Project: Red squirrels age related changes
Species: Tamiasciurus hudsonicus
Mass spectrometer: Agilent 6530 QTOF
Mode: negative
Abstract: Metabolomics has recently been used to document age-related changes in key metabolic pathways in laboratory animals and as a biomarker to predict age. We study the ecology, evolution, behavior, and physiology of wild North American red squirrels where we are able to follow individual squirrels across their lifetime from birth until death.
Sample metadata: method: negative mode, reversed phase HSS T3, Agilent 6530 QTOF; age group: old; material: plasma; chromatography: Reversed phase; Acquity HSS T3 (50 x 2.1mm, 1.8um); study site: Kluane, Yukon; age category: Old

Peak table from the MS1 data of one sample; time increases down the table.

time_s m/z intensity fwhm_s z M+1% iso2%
1441 814.518 7.5e3 5 1 56 49
1442 914.576 2.3e3 5 1 57 -
1442 600.522 1.7e3 4 1 41 -
1442 788.975 1.0e4 9 - - -
1442 173.958 5.4e3 24 - - -
1443 870.577 4.9e3 3 - - -
1443 231.931 3.4e3 44 - - -
1443 871.595 2.7e3 6 1 71 -
1443 383.354 2.2e3 4 - - -
1443 936.520 3.8e3 3 1 55 -
1443 858.519 3.1e3 2 - - -
1444 695.510 2.6e3 8 1 53 -
1444 651.483 2.2e3 4 1 46 -
1445 757.560 2.7e3 6 - - -
1445 659.512 1.1e4 3 1 42 -
1445 681.531 4.5e3 6 - - -
1445 459.348 4.0e3 4 1 32 -
1445 833.519 3.4e3 6 - - -
1445 580.498 3.2e3 4 - - -
1445 742.539 3.1e3 5 1 56 -
1445 758.553 2.1e3 6 - - -
1446 720.518 1.0e4 3 1 55 16
1446 687.544 2.6e3 3 1 41 -
1447 877.534 2.3e3 6 1 60 -
1447 610.505 1.8e3 3 1 40 -
1447 805.527 3.8e3 5 1 58 49
1447 982.745 2.6e3 11 1 75 -
1447 780.524 1.8e3 4 1 59 -
1447 977.690 1.7e3 8 1 65 -
1448 677.500 5.8e3 11 1 50 19
1448 874.561 3.8e3 4 1 72 27
1448 869.571 2.8e3 4 - - -
1448 682.535 2.1e3 6 - - -
1448 883.541 4.9e3 7 1 51 -
1448 892.537 2.6e3 4 - - -
1449 667.471 4.0e3 6 1 38 37
1449 951.530 1.7e3 4 1 55 -
1449 600.520 1.1e4 4 1 36 11
1449 812.544 4.7e3 4 1 61 51
1449 163.898 2.5e3 3 - - -
1449 119.908 2.0e3 3 - - -
1450 590.490 4.9e3 4 1 38 37
1450 586.505 2.2e3 4 1 37 -
1450 789.977 1.9e3 14 - - -
1450 918.547 9.5e3 3 1 51 18
1450 840.533 7.3e3 3 1 55 47
1450 986.536 2.7e3 3 - - -
1450 908.523 1.8e3 3 1 51 60
1451 857.536 1.8e3 5 - - -
1451 595.375 1.7e3 6 - - -
1451 856.539 2.0e3 3 - - -
1451 778.521 1.7e3 4 - - -
1452 512.282 9.3e3 4 1 38 12
1452 491.359 5.7e3 8 1 41 19
1452 762.511 5.4e3 5 - - -
1452 598.506 4.6e3 4 1 37 -
1452 459.347 1.8e3 4 - - -
1452 568.495 4.0e3 4 1 43 10
1453 468.255 7.0e3 4 1 46 12
1453 790.523 5.8e3 5 - - -
1453 487.263 3.8e3 4 - - -
1453 781.583 2.6e3 2 - - -
1453 792.521 2.6e3 5 1 47 -
1453 712.493 2.3e3 5 1 48 -
1453 489.257 1.7e3 3 1 44 -
1454 452.278 1.7e3 21 - - -
1455 868.535 4.8e3 6 1 58 -
1455 841.565 3.5e3 5 1 49 -
1455 763.552 3.1e3 4 1 69 45
1455 218.953 2.7e3 18 - - -
1456 962.534 3.5e3 8 1 44 24
1456 884.526 2.6e3 10 - - -
1456 963.538 2.1e3 9 1 35 -
1457 362.946 2.9e3 10 - - -
1457 163.898 2.9e3 9 - - -
1457 348.947 1.7e3 10 - - -
1457 365.342 6.1e3 4 1 29 -
1457 144.923 6.0e3 19 - - -
1457 844.534 4.3e3 3 1 54 -
1457 766.522 4.0e3 4 1 44 41
1457 538.297 3.0e3 4 1 40 -
1457 912.518 1.7e3 7 1 62 -
1458 119.908 2.6e3 9 - - -
1458 698.910 2.1e3 17 - - -
1458 838.561 1.9e3 5 1 53 -
1458 134.891 1.7e3 7 - - -
1458 872.595 1.6e3 9 1 68 -
1459 817.561 8.7e3 3 1 57 -
1459 739.548 6.8e3 4 1 57 47
1459 814.559 5.9e3 5 1 55 -
1459 807.538 1.7e3 6 1 58 -
1461 908.520 1.8e3 3 1 70 58
1461 918.548 9.2e3 4 1 54 26
1461 840.534 7.2e3 4 1 53 45
1461 986.534 2.6e3 4 1 52 -
1462 763.533 4.9e3 4 - - -
1462 876.575 4.7e3 4 1 52 22
1462 173.959 4.5e3 18 - - -
1462 830.566 2.5e3 5 - - -
1462 752.559 2.1e3 3 - - -
